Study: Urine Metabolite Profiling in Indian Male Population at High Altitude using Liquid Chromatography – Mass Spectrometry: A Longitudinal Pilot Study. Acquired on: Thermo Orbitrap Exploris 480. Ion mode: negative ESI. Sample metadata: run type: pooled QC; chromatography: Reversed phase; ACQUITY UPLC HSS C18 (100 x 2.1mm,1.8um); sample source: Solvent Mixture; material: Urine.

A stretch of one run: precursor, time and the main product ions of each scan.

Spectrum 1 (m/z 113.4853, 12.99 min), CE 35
strong, >30%: [68.996]

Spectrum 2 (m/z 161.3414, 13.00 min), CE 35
strong, >30%: [57.034 / 59.014 / 99.045 / 101.024]

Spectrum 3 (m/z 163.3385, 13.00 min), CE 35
strong, >30%: [118.992 / 120.045 / 136.040]

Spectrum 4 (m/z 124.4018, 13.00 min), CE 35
strong, >30%: [96.960]

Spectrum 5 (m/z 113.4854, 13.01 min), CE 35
strong, >30%: [68.996]

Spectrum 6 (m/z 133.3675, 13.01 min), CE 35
strong, >30%: [62.009 / 115.920]

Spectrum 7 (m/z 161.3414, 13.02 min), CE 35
strong, >30%: [57.034 / 73.029 / 99.045 / 101.024]

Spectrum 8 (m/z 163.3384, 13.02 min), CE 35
strong, >30%: [118.992 / 120.045]

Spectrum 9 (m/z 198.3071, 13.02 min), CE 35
strong, >30%: [160.841 / 162.838]
weak, <10%: [74.025 / 123.902 / 153.899 / 155.107]

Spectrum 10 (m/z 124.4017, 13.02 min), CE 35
strong, >30%: [96.960]

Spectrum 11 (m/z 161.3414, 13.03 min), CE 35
strong, >30%: [57.034 / 59.014 / 99.045 / 114.991]

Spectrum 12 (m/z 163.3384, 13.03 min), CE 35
strong, >30%: [70.081 / 118.992 / 120.045 / 136.040]

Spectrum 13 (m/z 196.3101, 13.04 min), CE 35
strong, >30%: [160.842]
medium, 10-30%: [87.003]
weak, <10%: [86.007 / 128.035 / 151.061]

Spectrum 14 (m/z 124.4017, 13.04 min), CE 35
strong, >30%: [96.960]

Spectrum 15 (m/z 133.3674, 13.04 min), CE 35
strong, >30%: [62.009 / 115.920]
medium, 10-30%: [75.008 / 100.933]

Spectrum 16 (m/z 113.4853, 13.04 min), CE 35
strong, >30%: [68.996]

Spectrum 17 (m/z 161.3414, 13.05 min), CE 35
strong, >30%: [57.034 / 59.014 / 99.045 / 112.849 / 147.077]

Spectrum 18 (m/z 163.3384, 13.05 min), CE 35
strong, >30%: [118.992 / 120.045]

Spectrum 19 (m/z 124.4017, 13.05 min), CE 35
strong, >30%: [96.960]

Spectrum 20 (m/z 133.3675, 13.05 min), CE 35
strong, >30%: [62.009 / 115.920]
medium, 10-30%: [100.933]

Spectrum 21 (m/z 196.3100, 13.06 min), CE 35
strong, >30%: [160.842]
medium, 10-30%: [87.003]
weak, <10%: [86.007 / 128.035 / 151.061]

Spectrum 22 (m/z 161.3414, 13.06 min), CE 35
strong, >30%: [57.034 / 99.045]

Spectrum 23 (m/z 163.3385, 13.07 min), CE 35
strong, >30%: [118.992 / 120.045 / 136.040]

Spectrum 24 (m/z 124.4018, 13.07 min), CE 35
strong, >30%: [96.960]

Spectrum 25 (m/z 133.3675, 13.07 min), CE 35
strong, >30%: [62.009 / 71.014 / 115.920]

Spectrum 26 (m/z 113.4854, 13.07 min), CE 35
strong, >30%: [68.996]

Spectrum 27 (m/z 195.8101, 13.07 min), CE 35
strong, >30%: [160.842 / 195.810]
medium, 10-30%: [87.003]
weak, <10%: [86.007 / 128.035]

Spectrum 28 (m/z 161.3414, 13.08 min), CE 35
strong, >30%: [57.034 / 99.045 / 101.024]

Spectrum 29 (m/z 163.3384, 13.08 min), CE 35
strong, >30%: [118.992 / 120.045]

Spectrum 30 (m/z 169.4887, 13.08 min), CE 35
strong, >30%: [85.029 / 124.885 / 126.881]
medium, 10-30%: [134.865]
weak, <10%: [54.004 / 123.877 / 124.944 / 133.999 / 139.988]
